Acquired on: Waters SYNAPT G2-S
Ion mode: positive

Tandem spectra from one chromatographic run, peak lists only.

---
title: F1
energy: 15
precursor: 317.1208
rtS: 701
mz: [110.0968, 120.0660, 161.0934, 163.0874, 165.1375, 175.1293, 233.1185, 269.0948, 302.0903, 309.9103, 317.1233]
RelativeIntensity: [0.314, 0.271, 0.257, 0.314, 0.286, 0.214, 0.329, 0.343, 0.329, 0.371, 1.000]

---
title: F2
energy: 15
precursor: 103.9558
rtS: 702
mz: [103.2777, 103.3279, 104.1029]
RelativeIntensity: [1.000, 0.880, 0.600]

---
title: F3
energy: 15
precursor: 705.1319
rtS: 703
mz: [144.9288, 198.8414, 259.9995, 279.1740, 281.9070, 295.3008, 324.8398, 332.3571, 373.0624, 419.6606, 469.0976, 527.0641, 550.2739, 560.4512, 621.3677, 648.0286, 677.8297, 705.1215]
RelativeIntensity: [0.101, 0.176, 0.130, 0.088, 0.104, 0.121, 0.091, 0.153, 0.088, 0.101, 0.101, 0.095, 0.098, 0.104, 0.101, 0.104, 0.101, 1.000]

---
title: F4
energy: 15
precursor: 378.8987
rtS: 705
mz: [175.0276, 252.1481, 270.1710, 293.8618, 295.8358, 337.1397]
RelativeIntensity: [0.368, 0.737, 1.000, 0.448, 0.395, 0.448]

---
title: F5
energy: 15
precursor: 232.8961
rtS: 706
mz: [105.0680, 106.0643, 120.0790, 120.9826, 123.0537, 124.0898, 132.0552, 134.0946, 146.0976, 149.0967, 162.0998, 192.1232, 202.1292]
RelativeIntensity: [0.381, 0.452, 0.595, 0.667, 0.476, 1.000, 0.714, 0.952, 0.452, 0.548, 0.357, 0.357, 0.381]

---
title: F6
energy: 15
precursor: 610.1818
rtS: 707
mz: [147.0630, 147.0671, 149.0440, 207.0320, 221.0840, 222.0861, 266.9977, 267.9983, 268.9973, 281.0493, 282.0535, 285.0098, 326.9633, 355.0693, 356.0705, 357.0680, 400.9831, 401.9826]
RelativeIntensity: [0.098, 0.095, 0.075, 0.095, 0.393, 0.136, 0.626, 0.120, 0.068, 0.485, 0.117, 0.071, 0.116, 1.000, 0.482, 0.344, 0.251, 0.097]

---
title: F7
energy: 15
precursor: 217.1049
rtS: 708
mz: [122.8864, 133.0854, 135.0906, 151.1027, 153.8255, 163.0984, 168.0864, 175.0348, 175.0973, 176.0970, 177.0465, 201.1017, 205.0932, 211.0313, 217.1078]
RelativeIntensity: [0.547, 0.486, 0.699, 0.729, 0.699, 0.638, 0.578, 1.000, 0.821, 0.608, 0.517, 0.456, 0.729, 0.456, 0.668]

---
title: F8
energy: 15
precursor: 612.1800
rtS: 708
mz: [147.0628, 221.0854, 222.0873, 266.9994, 267.9989, 268.9910, 268.9977, 281.0510, 282.0508, 283.0438, 283.0546, 355.0704, 356.0699, 357.0678, 358.0668, 402.9792, 403.9798, 590.6276]
RelativeIntensity: [0.159, 0.772, 0.325, 0.420, 0.486, 0.228, 0.266, 0.363, 0.256, 0.138, 0.366, 0.806, 0.969, 1.000, 0.583, 0.339, 0.159, 0.150]

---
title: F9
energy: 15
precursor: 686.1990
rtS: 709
mz: [147.0627, 147.0672, 219.0617, 222.0809, 223.0864, 244.7388, 283.0517, 283.2268, 326.2839, 341.0170, 342.0195, 343.0118, 356.0637, 356.0718, 357.1463, 360.0718, 435.4966, 604.5718]
RelativeIntensity: [0.222, 0.244, 0.232, 0.213, 0.363, 0.184, 0.217, 0.198, 0.430, 0.430, 0.470, 1.000, 0.217, 0.251, 0.188, 0.246, 0.164, 0.227]

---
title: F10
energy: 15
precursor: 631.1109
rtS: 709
mz: [158.9608, 174.9354, 226.9532, 254.8995, 256.9001, 320.6582, 388.8329, 403.3008, 409.1173, 471.3317, 483.3706, 518.1910, 522.5532, 570.7208, 588.6321, 607.9457, 614.0719, 631.1128]
RelativeIntensity: [0.097, 0.074, 0.064, 0.181, 0.087, 0.074, 0.067, 0.094, 0.097, 0.077, 0.120, 0.244, 0.064, 0.120, 0.100, 0.067, 0.070, 1.000]

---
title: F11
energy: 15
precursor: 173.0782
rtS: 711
mz: [110.8984, 117.0035, 117.0579, 119.0557, 121.8529, 125.0254, 133.0633, 137.0934, 144.0800, 147.0933, 153.8217, 158.0747, 158.0825, 171.0672]
RelativeIntensity: [0.555, 0.433, 0.964, 0.506, 0.338, 0.506, 0.434, 0.362, 0.916, 0.555, 0.506, 1.000, 0.752, 0.386]

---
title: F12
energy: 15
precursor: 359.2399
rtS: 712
mz: [119.0859, 156.0424, 179.9360, 238.0633, 238.8515, 241.1944, 246.1000, 255.0948, 268.3012, 287.2499, 299.1894, 306.9490, 332.2164, 356.9955, 359.2393]
RelativeIntensity: [0.048, 0.048, 0.031, 0.033, 0.071, 0.044, 0.053, 0.040, 0.027, 0.026, 0.033, 0.029, 0.033, 0.031, 1.000]

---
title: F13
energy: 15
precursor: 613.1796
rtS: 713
mz: [204.0442, 217.1595, 221.0838, 267.9984, 268.9972, 281.0513, 283.0460, 283.0566, 355.0709, 356.0714, 357.0599, 357.0685, 358.0666, 374.9626, 402.9800, 404.9787, 501.7462, 581.2772]
RelativeIntensity: [0.356, 0.299, 0.931, 0.347, 1.000, 0.771, 0.577, 0.444, 0.703, 0.707, 0.363, 0.821, 0.578, 0.327, 0.953, 0.337, 0.375, 0.405]

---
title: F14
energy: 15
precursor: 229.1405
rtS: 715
mz: [112.1448, 119.8450, 127.1256, 131.0589, 141.0936, 141.9405, 145.0780, 149.0688, 156.0531, 158.8681, 168.2103, 172.8388, 179.9583, 186.2126, 186.7892, 213.0736, 218.9219, 226.8360]
RelativeIntensity: [0.473, 0.708, 1.000, 0.646, 0.438, 0.833, 0.958, 0.708, 0.538, 0.458, 0.688, 0.708, 0.521, 0.542, 0.479, 0.771, 0.708, 0.562]

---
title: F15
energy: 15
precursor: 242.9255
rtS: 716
mz: [119.0882, 134.0609, 157.0896, 167.0728, 173.1060, 185.0947, 186.1046, 187.0874, 188.0793, 193.0532, 202.1213, 208.9288, 211.0653, 215.2058, 226.1062, 226.1359, 230.8164, 236.1998]
RelativeIntensity: [0.562, 0.625, 0.594, 1.000, 0.469, 0.531, 0.594, 0.500, 0.469, 0.781, 0.743, 0.500, 0.531, 0.719, 0.469, 0.749, 0.594, 0.594]

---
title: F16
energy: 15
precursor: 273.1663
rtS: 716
mz: [119.0877, 136.0840, 144.0826, 176.1424, 180.0843, 181.0947, 183.0912, 191.1434, 202.1460, 257.1657, 273.1656]
RelativeIntensity: [0.129, 0.090, 0.219, 0.103, 0.127, 0.090, 0.147, 0.264, 0.174, 0.187, 1.000]

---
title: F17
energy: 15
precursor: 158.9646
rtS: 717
mz: [103.0560, 121.0742, 122.0737, 127.0640, 131.0640, 133.0651, 143.0718, 146.0700, 154.0632, 157.0834, 157.0891]
RelativeIntensity: [0.688, 0.458, 0.476, 0.583, 0.417, 0.396, 1.000, 0.458, 0.542, 0.340, 0.368]

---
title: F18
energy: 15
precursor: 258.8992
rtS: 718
mz: [109.0512, 121.0773, 133.0758, 142.0645, 147.0994, 161.0994, 170.0948, 173.0568, 176.1433, 218.0717, 218.1143, 231.1225, 240.2646]
RelativeIntensity: [0.340, 0.302, 0.450, 0.283, 0.906, 0.509, 0.283, 0.377, 0.358, 1.000, 0.302, 0.755, 0.472]

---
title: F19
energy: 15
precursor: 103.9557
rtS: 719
mz: [101.3448, 102.2830]
RelativeIntensity: [1.000, 0.786]

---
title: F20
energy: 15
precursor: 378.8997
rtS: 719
mz: [106.9512, 129.0724, 148.1217, 181.0947, 184.8883, 186.9806, 192.1113, 215.1286, 217.0880, 239.0229, 255.2915, 265.1439, 276.9406, 279.3174, 292.7486, 294.8083, 313.1193, 322.0296]
RelativeIntensity: [0.388, 0.510, 0.467, 0.857, 1.000, 0.673, 0.531, 0.367, 0.388, 0.428, 0.428, 0.490, 0.469, 1.000, 0.367, 0.796, 0.408, 0.735]

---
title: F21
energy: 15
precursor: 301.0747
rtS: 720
mz: [107.0181, 120.0706, 120.0813, 132.0717, 148.0765, 165.1844, 176.1467, 198.1052, 199.1001, 247.0042, 248.0046, 256.1292, 261.0859, 262.1417, 268.9071, 274.1873, 274.7595, 281.0484]
RelativeIntensity: [0.527, 0.457, 0.438, 0.969, 0.469, 0.530, 0.625, 0.563, 0.586, 0.438, 0.438, 0.687, 0.469, 0.469, 0.469, 0.625, 1.000, 0.594]

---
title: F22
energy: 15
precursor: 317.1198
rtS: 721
mz: [129.0675, 159.0628, 169.0368, 182.0842, 190.2453, 221.1516, 231.0853, 233.0736, 243.2755, 259.1371, 262.1396, 317.1189]
RelativeIntensity: [0.333, 0.154, 0.154, 0.162, 0.324, 0.170, 0.154, 0.219, 0.154, 0.114, 0.243, 1.000]

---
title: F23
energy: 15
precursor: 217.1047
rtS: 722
mz: [105.1151, 120.1377, 128.0621, 131.9779, 133.0758, 140.9801, 143.0435, 155.1447, 174.0622, 175.1123, 178.1096, 180.9006, 181.7779, 192.2002, 199.1230, 203.0079, 207.1330, 213.0744]
RelativeIntensity: [0.422, 0.554, 0.301, 0.385, 0.347, 0.253, 0.410, 0.590, 0.325, 0.614, 0.374, 0.337, 0.554, 1.000, 0.313, 0.289, 0.253, 0.277]

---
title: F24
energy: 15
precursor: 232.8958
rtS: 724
mz: [107.0598, 118.0638, 124.0891, 133.0746, 133.0832, 144.0802, 147.0889, 148.1133, 149.0564, 150.1005, 158.0851, 161.0951, 175.1345, 176.1179, 189.1160, 189.1383, 193.2016, 216.1375]
RelativeIntensity: [0.753, 0.219, 0.507, 0.315, 0.315, 0.740, 0.301, 0.315, 0.260, 0.356, 0.534, 1.000, 0.219, 0.493, 0.233, 0.205, 0.425, 0.288]

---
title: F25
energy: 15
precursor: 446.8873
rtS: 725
mz: [106.9520, 129.0523, 175.9588, 227.0833, 227.9254, 244.8501, 252.9179, 298.2398, 314.9062, 395.4442, 433.0291]
RelativeIntensity: [0.513, 0.385, 0.385, 0.744, 0.436, 0.508, 1.000, 0.641, 0.436, 0.615, 0.359]

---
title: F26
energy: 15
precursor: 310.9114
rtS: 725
mz: [156.0778, 170.0996, 175.1244, 175.1330, 184.1145, 189.1418, 200.1145, 255.1170, 272.1155, 282.2751, 287.0628, 292.7440]
RelativeIntensity: [0.529, 0.851, 0.870, 0.536, 0.412, 0.441, 0.588, 1.000, 0.500, 0.794, 0.412, 0.559]

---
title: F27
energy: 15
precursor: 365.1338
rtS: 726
mz: [240.1372, 245.1094, 264.2636, 307.1464, 323.2378, 365.1348]
RelativeIntensity: [0.395, 0.526, 0.474, 0.500, 0.447, 1.000]

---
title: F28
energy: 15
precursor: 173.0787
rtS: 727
mz: [109.0732, 115.0540, 117.0555, 131.0615, 133.0840, 135.0928, 136.0949, 144.0807, 146.0970, 156.0618, 158.0883, 160.0896, 161.0968]
RelativeIntensity: [0.435, 0.500, 0.430, 0.630, 0.348, 0.646, 0.413, 0.413, 0.326, 0.326, 0.739, 0.412, 1.000]

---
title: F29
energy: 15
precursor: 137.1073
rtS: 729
mz: [118.3859, 135.0995, 137.1046]
RelativeIntensity: [0.460, 0.748, 1.000]

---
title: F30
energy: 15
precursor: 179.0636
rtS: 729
mz: [109.0142, 119.0501, 124.0634, 134.0989, 136.0164, 136.0226, 136.0875, 145.1040, 151.0567, 152.0616, 161.8268, 167.0712, 179.0659]
RelativeIntensity: [0.136, 0.186, 0.143, 0.236, 0.186, 0.343, 0.107, 0.243, 0.207, 0.464, 0.143, 0.143, 1.000]

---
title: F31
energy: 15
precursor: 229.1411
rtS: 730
mz: [110.1266, 111.1010, 130.0368, 132.1207, 137.1096, 143.0739, 145.9989, 146.8610, 150.0880, 151.0871, 161.0838, 161.8470, 163.9285, 175.1537, 202.1432, 209.2361, 218.7512, 229.1417]
RelativeIntensity: [0.593, 0.574, 0.833, 0.507, 0.421, 0.815, 0.500, 1.000, 0.370, 0.481, 0.833, 0.426, 0.389, 0.722, 0.463, 0.704, 0.593, 0.981]

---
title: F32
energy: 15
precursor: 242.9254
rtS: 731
mz: [109.8492, 119.1073, 124.0837, 124.0907, 127.0531, 162.1299, 186.9112, 187.1210, 200.1408, 203.0476, 203.9144, 206.1042, 207.9475, 209.8498, 226.1425, 227.1219, 228.1089, 240.2233]
RelativeIntensity: [0.476, 0.452, 0.690, 0.738, 0.476, 1.000, 0.524, 0.476, 0.667, 0.452, 0.595, 0.524, 0.619, 0.452, 0.452, 0.690, 0.498, 0.405]

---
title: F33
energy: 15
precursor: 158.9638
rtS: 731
mz: [135.0890, 143.0758, 146.0801, 146.0857, 147.0763, 156.0799]
RelativeIntensity: [0.391, 0.826, 0.521, 0.376, 1.000, 0.783]

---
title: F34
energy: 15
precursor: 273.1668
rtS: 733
mz: [133.0909, 136.0965, 148.0778, 148.0845, 149.8075, 150.0645, 157.0649, 160.0903, 172.0186, 172.0714, 177.1355, 180.0817, 181.0874, 189.1129, 217.0827, 232.1250, 258.1372, 273.1701]
RelativeIntensity: [0.220, 0.180, 0.220, 0.260, 0.210, 0.230, 0.160, 0.200, 0.150, 0.200, 0.350, 0.230, 0.430, 0.390, 0.200, 0.310, 0.180, 1.000]

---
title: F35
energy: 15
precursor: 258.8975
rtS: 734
mz: [110.0714, 132.0542, 135.0928, 137.1096, 139.1135, 148.0551, 156.0695, 161.1078, 174.1030, 175.0510, 180.1098, 187.0546, 204.0867, 206.1195, 234.1611]
RelativeIntensity: [0.553, 0.506, 1.000, 0.913, 0.532, 0.468, 0.468, 0.319, 0.319, 0.426, 0.447, 0.511, 0.553, 0.553, 0.617]

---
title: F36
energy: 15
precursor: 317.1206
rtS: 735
mz: [111.0222, 111.0809, 128.1438, 129.8958, 148.1104, 153.8065, 161.9700, 180.1548, 199.1357, 220.2481, 224.1398, 225.2491, 248.0046, 279.9468, 292.3561, 292.8293, 302.1064, 304.3031]
RelativeIntensity: [0.618, 0.582, 0.727, 0.655, 0.964, 0.527, 0.600, 0.782, 1.000, 0.636, 0.746, 0.746, 0.891, 0.764, 0.691, 0.691, 0.600, 0.709]

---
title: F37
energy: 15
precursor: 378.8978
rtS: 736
mz: [143.0848, 171.0655, 184.8955, 211.1292, 224.0936, 251.0630, 257.8211, 280.2088, 312.0374, 313.0898, 315.1975, 328.2378, 336.9862, 338.2224, 352.0917, 354.3282, 360.3642]
RelativeIntensity: [0.600, 1.000, 0.733, 0.400, 0.733, 0.645, 0.444, 0.556, 0.400, 0.333, 0.511, 0.711, 0.333, 0.355, 0.378, 0.311, 0.311]

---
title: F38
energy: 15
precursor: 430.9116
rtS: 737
mz: [119.0884, 158.9699, 214.0090, 214.1125, 226.9550, 231.0966, 281.8984, 283.2636, 308.0316, 311.2967, 312.3001, 321.1934, 336.1436]
RelativeIntensity: [0.447, 0.319, 0.340, 0.447, 0.596, 0.575, 0.553, 0.617, 0.404, 1.000, 0.660, 0.298, 0.468]

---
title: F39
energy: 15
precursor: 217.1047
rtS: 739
mz: [101.9886, 107.8586, 109.0754, 127.9913, 128.0605, 144.1011, 150.1028, 161.9061, 163.9509, 172.8153, 175.0994, 183.0174, 183.0930, 184.0329, 187.2148, 203.8592, 211.1848, 217.1012]
RelativeIntensity: [0.927, 0.542, 0.945, 0.582, 0.600, 0.527, 0.509, 1.000, 0.927, 0.491, 0.873, 0.509, 0.691, 0.527, 0.527, 0.909, 0.527, 0.753]

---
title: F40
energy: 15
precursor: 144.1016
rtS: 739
mz: [105.0445, 105.9536, 133.1654]
RelativeIntensity: [0.529, 1.000, 0.529]

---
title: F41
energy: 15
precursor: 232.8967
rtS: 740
mz: [106.0662, 111.0938, 116.0593, 131.0591, 134.0938, 146.0770, 148.0987, 156.0806, 158.0966, 159.1205, 174.1106, 175.1365, 177.1503, 180.0874, 187.1241]
RelativeIntensity: [0.298, 1.000, 0.404, 0.468, 0.617, 0.362, 1.000, 0.724, 0.553, 0.681, 0.511, 0.958, 0.681, 0.681, 0.596]

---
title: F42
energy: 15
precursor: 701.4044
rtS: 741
mz: [208.9991, 213.0229, 226.9549, 263.1049, 294.9365, 519.2205, 551.3264, 619.2872, 620.1720, 622.2616, 663.4410, 668.9716, 669.7395, 672.7358, 673.3416, 686.5756, 690.1885, 701.4074]
RelativeIntensity: [0.058, 0.050, 0.046, 0.041, 0.044, 0.043, 0.043, 0.046, 0.048, 0.051, 0.090, 0.041, 0.128, 0.069, 0.043, 0.060, 0.046, 1.000]

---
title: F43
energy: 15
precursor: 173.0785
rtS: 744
mz: [103.9649, 116.0503, 118.0643, 127.0506, 130.0651, 132.0813, 133.0622, 136.0378, 141.0270, 144.0840, 146.0970, 149.0717, 157.1019, 158.0842, 158.0968, 159.0908, 161.0950, 173.0765]
RelativeIntensity: [0.352, 0.426, 1.000, 0.296, 0.537, 0.463, 0.315, 0.500, 0.481, 0.426, 0.389, 0.852, 0.648, 0.629, 0.444, 0.296, 0.407, 0.741]

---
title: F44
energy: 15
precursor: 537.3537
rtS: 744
mz: [137.9600, 200.9545, 211.0324, 212.8523, 232.8102, 258.9808, 265.9214, 280.0613, 280.0873, 281.0515, 282.0465, 287.1175, 326.9749, 358.1473, 373.0928, 470.9818, 513.5293, 531.2614]
RelativeIntensity: [0.455, 0.545, 0.750, 0.432, 0.500, 0.682, 0.432, 0.591, 0.614, 0.545, 0.717, 0.795, 1.000, 0.568, 0.432, 0.614, 0.932, 0.500]

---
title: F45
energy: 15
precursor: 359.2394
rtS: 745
mz: [111.0792, 117.1595, 119.0845, 183.1001, 185.9264, 268.2939, 270.2137, 274.2634, 306.2005, 306.2399, 309.2849, 313.1909, 319.2275, 333.1135, 344.0972, 351.0406, 355.3471, 359.2379]
RelativeIntensity: [0.028, 0.057, 0.065, 0.059, 0.057, 0.030, 0.043, 0.063, 0.053, 0.032, 0.045, 0.032, 0.038, 0.038, 0.036, 0.032, 0.065, 1.000]

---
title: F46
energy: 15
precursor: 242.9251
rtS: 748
mz: [107.0726, 119.0478, 122.0843, 129.0650, 134.0984, 171.1015, 173.0656, 185.1032, 186.8573, 189.1016, 189.1121, 199.1279, 208.9453, 229.1228, 230.1665, 231.8706]
RelativeIntensity: [0.833, 0.458, 1.000, 0.729, 0.521, 0.685, 0.396, 1.000, 0.312, 0.417, 0.333, 0.417, 0.729, 0.521, 0.479, 0.542]

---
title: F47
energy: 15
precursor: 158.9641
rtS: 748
mz: [102.0909, 105.0434, 107.0588, 115.0543, 127.0545, 145.0867, 146.0617, 146.0727, 147.0888]
RelativeIntensity: [0.428, 0.286, 0.571, 0.612, 1.000, 0.694, 0.510, 0.380, 0.367]

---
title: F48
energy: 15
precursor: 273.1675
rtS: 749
mz: [108.0561, 133.0666, 148.0847, 148.0895, 158.0720, 173.0270, 179.1705, 180.0794, 185.1131, 187.1096, 188.9894, 214.0951, 215.1285, 239.1574, 242.1915, 261.8674, 271.1418, 273.1715]
RelativeIntensity: [1.000, 0.500, 0.445, 0.486, 0.577, 0.289, 0.615, 0.769, 0.731, 0.750, 0.289, 0.289, 0.404, 0.519, 0.269, 0.461, 0.827, 0.452]

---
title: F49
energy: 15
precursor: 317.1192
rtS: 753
mz: [137.0970, 153.1024, 189.1557, 201.0574, 219.0651, 225.1053, 260.1230, 317.1178]
RelativeIntensity: [0.326, 0.651, 0.535, 0.535, 0.395, 0.465, 0.651, 1.000]

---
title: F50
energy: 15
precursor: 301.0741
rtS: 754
mz: [130.0652, 175.0319, 216.1076, 255.1543, 259.1537, 262.1311, 284.1122]
RelativeIntensity: [0.377, 0.490, 0.340, 1.000, 0.283, 0.283, 0.415]

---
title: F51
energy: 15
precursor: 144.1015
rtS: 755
mz: [105.9717, 144.1040]
RelativeIntensity: [0.652, 1.000]

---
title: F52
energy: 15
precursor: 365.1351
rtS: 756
mz: [108.0821, 174.1420, 226.2479, 232.0908, 238.1041, 239.0357, 242.1165, 268.1720, 278.2320, 303.2027, 305.1913, 321.8980, 326.0333, 357.8723, 365.1346]
RelativeIntensity: [0.441, 0.559, 0.587, 0.618, 1.000, 0.412, 0.824, 0.706, 0.471, 0.676, 0.471, 0.500, 0.529, 0.559, 0.471]

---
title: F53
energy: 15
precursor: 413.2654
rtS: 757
mz: [114.0951, 142.9480, 213.0152, 267.1152, 272.1431, 326.9666, 338.1824, 357.1361, 363.1351, 402.6717, 413.2635]
RelativeIntensity: [1.000, 0.688, 0.938, 0.750, 0.688, 0.594, 0.594, 0.938, 0.594, 0.594, 0.906]

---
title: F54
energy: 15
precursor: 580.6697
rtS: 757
mz: [158.9632, 175.9555, 219.0393, 242.8525, 243.0180, 397.7143, 407.1966, 420.9872, 423.3340, 439.7382, 483.2008, 485.0936, 493.7036, 522.3589, 551.3184, 557.3130, 580.6636, 580.6739]
RelativeIntensity: [0.224, 0.331, 0.234, 0.243, 0.263, 0.360, 0.263, 0.253, 0.419, 0.273, 0.351, 0.224, 0.253, 0.399, 0.487, 0.292, 0.480, 1.000]

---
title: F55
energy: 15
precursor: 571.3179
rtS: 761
mz: [150.9795, 172.9942, 176.9910, 184.8851, 231.9757, 232.8140, 267.0515, 307.0426, 330.9923, 335.8052, 352.8907, 403.0528, 404.1517, 451.2239, 522.1341, 528.2871, 543.2474, 554.1204]
RelativeIntensity: [0.476, 0.452, 0.357, 0.500, 0.381, 1.000, 0.762, 0.595, 0.452, 0.619, 0.548, 0.452, 0.381, 0.500, 0.857, 0.500, 0.643, 0.786]

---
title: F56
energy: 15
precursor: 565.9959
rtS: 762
mz: [112.8961, 122.9240, 158.9649, 168.9835, 200.8631, 226.9532, 238.8802, 280.8166, 282.2787, 288.8729, 297.0874, 363.1764, 367.4041, 405.0788, 407.2740, 452.2272, 539.2759]
RelativeIntensity: [0.355, 0.255, 0.291, 1.000, 0.273, 0.273, 0.255, 0.527, 0.255, 0.400, 0.382, 0.327, 0.418, 0.782, 0.327, 0.455, 0.473]

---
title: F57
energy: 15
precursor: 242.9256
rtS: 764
mz: [121.0858, 124.0883, 130.0777, 131.0566, 133.0880, 159.1035, 179.0902, 186.1053, 196.1003, 200.0779, 200.1192, 201.1036, 204.0907, 214.7875, 224.1674, 227.2603, 228.1157]
RelativeIntensity: [0.357, 1.000, 0.679, 0.302, 0.377, 0.509, 0.264, 0.321, 0.264, 0.283, 0.812, 0.302, 0.377, 0.340, 0.396, 0.792, 0.434]

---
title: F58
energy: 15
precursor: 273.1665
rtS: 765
mz: [105.0674, 106.0617, 134.0458, 157.0597, 160.1117, 174.0914, 175.2025, 176.1063, 180.0821, 181.9546, 185.1109, 204.1811, 212.0869, 233.1272, 233.1357, 241.1837, 246.1481, 273.1672]
RelativeIntensity: [0.114, 0.166, 0.292, 0.120, 0.280, 0.360, 0.114, 0.131, 0.143, 0.183, 0.160, 0.109, 0.120, 0.131, 0.268, 0.109, 0.143, 1.000]

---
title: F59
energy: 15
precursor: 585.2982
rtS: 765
mz: [112.9013, 179.2232, 216.9258, 250.9476, 252.8779, 254.7167, 257.0781, 336.6808, 349.3739, 386.8101, 422.1216, 484.6660, 524.8837, 537.2759, 556.4536, 568.0301, 571.0579, 585.3018]
RelativeIntensity: [0.271, 0.282, 0.444, 0.358, 0.333, 1.000, 0.247, 0.395, 0.346, 0.321, 0.543, 0.420, 0.271, 0.383, 0.259, 0.259, 0.432, 0.647]

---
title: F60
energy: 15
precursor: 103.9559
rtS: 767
mz: [102.0936]
RelativeIntensity: [1.000]

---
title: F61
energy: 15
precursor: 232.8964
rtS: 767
mz: [107.8881, 120.0826, 134.0964, 135.0900, 159.0913, 160.0843, 173.1072, 174.1295, 177.0669, 178.0840, 178.1073, 180.0433, 190.0979, 193.1110, 199.1214, 214.1299, 215.1062, 216.1689]
RelativeIntensity: [0.761, 0.674, 1.000, 0.413, 0.370, 0.717, 0.348, 0.391, 0.413, 0.565, 0.391, 0.457, 1.000, 0.522, 0.804, 0.870, 0.587, 0.413]

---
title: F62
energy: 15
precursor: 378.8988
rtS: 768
mz: [115.8457, 142.9425, 161.1080, 188.0333, 218.0833, 243.0988, 254.1255, 259.0384, 288.0496, 320.1865, 331.2252, 366.8552]
RelativeIntensity: [0.296, 0.296, 0.389, 0.722, 0.722, 0.389, 0.389, 0.315, 1.000, 0.629, 0.500, 0.352]

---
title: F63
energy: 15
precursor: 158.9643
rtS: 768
mz: [101.0437, 129.0663, 142.0646, 144.0683, 144.0843, 147.0748, 157.0842]
RelativeIntensity: [0.424, 0.424, 0.510, 0.424, 1.000, 0.727, 0.627]

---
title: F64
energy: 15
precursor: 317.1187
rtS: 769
mz: [106.0684, 137.0944, 169.0977, 175.0523, 177.1141, 191.1228, 204.1399, 216.0429, 237.1144, 265.9988, 277.2396, 278.1368, 304.2117, 317.1227]
RelativeIntensity: [0.273, 0.255, 0.403, 0.416, 0.403, 0.234, 0.299, 0.792, 0.221, 0.208, 0.351, 0.260, 0.234, 1.000]

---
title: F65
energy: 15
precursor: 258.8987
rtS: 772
mz: [107.0745, 112.9571, 126.9203, 131.0768, 136.0976, 136.1111, 143.0857, 146.0940, 162.1051, 164.1078, 171.0800, 174.1023, 176.0818, 185.9922, 200.1086, 220.1414, 248.1945, 253.7798]
RelativeIntensity: [0.434, 0.358, 0.340, 0.528, 0.415, 0.812, 0.302, 0.528, 0.509, 0.358, 0.283, 0.490, 0.302, 0.623, 0.868, 0.396, 0.340, 1.000]

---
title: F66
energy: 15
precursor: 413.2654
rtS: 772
mz: [135.0372, 153.1271, 188.7837, 193.0029, 194.0880, 213.0104, 258.9445, 295.2191, 336.9961, 337.1909, 373.1273]
RelativeIntensity: [0.205, 0.260, 0.452, 0.205, 1.000, 0.356, 0.343, 0.260, 0.301, 0.301, 0.192]

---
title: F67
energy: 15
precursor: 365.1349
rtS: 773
mz: [172.9410, 249.1127, 284.2946, 287.0693, 305.1321, 308.1565, 327.1469, 327.2615, 333.2119, 346.0093, 348.1205, 352.8086, 365.1369]
RelativeIntensity: [1.000, 0.406, 0.250, 0.281, 0.312, 0.250, 0.266, 0.234, 0.234, 0.500, 0.297, 0.297, 0.396]

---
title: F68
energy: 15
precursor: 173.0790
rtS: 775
mz: [116.0496, 117.0544, 132.0833, 136.0978, 138.9524, 146.0597, 146.0809, 158.0978, 159.0927, 159.1064, 160.0482, 160.0763, 161.0897, 173.0757]
RelativeIntensity: [0.349, 1.000, 0.558, 0.442, 0.628, 0.439, 0.464, 0.349, 0.349, 0.465, 0.604, 0.977, 0.442, 0.372]

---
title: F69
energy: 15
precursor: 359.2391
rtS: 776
mz: [111.0088, 132.0242, 180.9830, 216.8325, 222.9041, 226.0509, 247.1545, 248.9438, 271.0643, 274.0682, 284.1261, 285.1409, 301.1071, 340.9319, 342.2394, 343.2895, 353.8619, 359.2381]
RelativeIntensity: [0.035, 0.076, 0.105, 0.027, 0.036, 0.045, 0.027, 0.036, 0.031, 0.047, 0.058, 0.033, 0.035, 0.065, 0.027, 0.042, 0.047, 1.000]

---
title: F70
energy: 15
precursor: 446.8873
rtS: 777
mz: [106.9471, 174.9380, 177.0114, 182.1051, 224.9070, 242.9288, 260.2029, 297.3723, 311.1352, 337.3517, 371.2067, 429.3033]
RelativeIntensity: [0.340, 0.489, 1.000, 0.447, 0.553, 0.553, 0.319, 0.340, 0.362, 0.660, 0.681, 0.319]

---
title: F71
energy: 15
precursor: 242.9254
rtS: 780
mz: [119.0597, 124.0886, 126.8698, 157.0789, 162.0675, 172.1090, 173.0948, 185.1030, 187.1216, 227.1260, 229.2427]
RelativeIntensity: [0.819, 0.713, 0.391, 0.301, 1.000, 0.288, 0.227, 0.273, 0.227, 0.227, 0.440]

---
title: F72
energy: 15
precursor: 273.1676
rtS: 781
mz: [105.0715, 132.0820, 136.1002, 150.1004, 170.1378, 173.0404, 175.1246, 196.1190, 202.8010, 216.0751, 226.1579, 243.1936, 273.1679]
RelativeIntensity: [0.114, 0.250, 0.183, 0.115, 0.420, 0.129, 0.223, 0.176, 0.095, 0.129, 0.102, 0.149, 1.000]

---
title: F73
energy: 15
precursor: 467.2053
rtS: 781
mz: [112.8938, 153.9941, 198.9368, 198.9493, 198.9633, 198.9708, 212.9798, 226.0590, 282.1947, 298.0430, 327.1927, 328.2529, 355.0880, 356.0782, 356.0836, 399.1575, 467.2020, 467.2123]
RelativeIntensity: [0.146, 0.359, 0.146, 0.091, 0.409, 0.144, 0.140, 0.097, 0.091, 0.103, 0.109, 0.152, 0.207, 0.111, 0.298, 0.152, 1.000, 0.281]

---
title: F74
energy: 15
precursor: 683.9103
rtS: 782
mz: [122.9253, 123.9402, 159.1977, 266.9989, 281.0459, 290.8412, 341.0191, 342.0168, 375.1953, 408.7296, 412.8166, 422.9944, 458.8018, 562.3254, 619.9742, 646.8608, 659.3745, 682.2764]
RelativeIntensity: [0.902, 0.549, 0.510, 0.843, 0.686, 0.471, 1.000, 0.784, 0.588, 0.490, 0.549, 0.961, 0.471, 1.000, 0.745, 0.471, 0.549, 0.524]
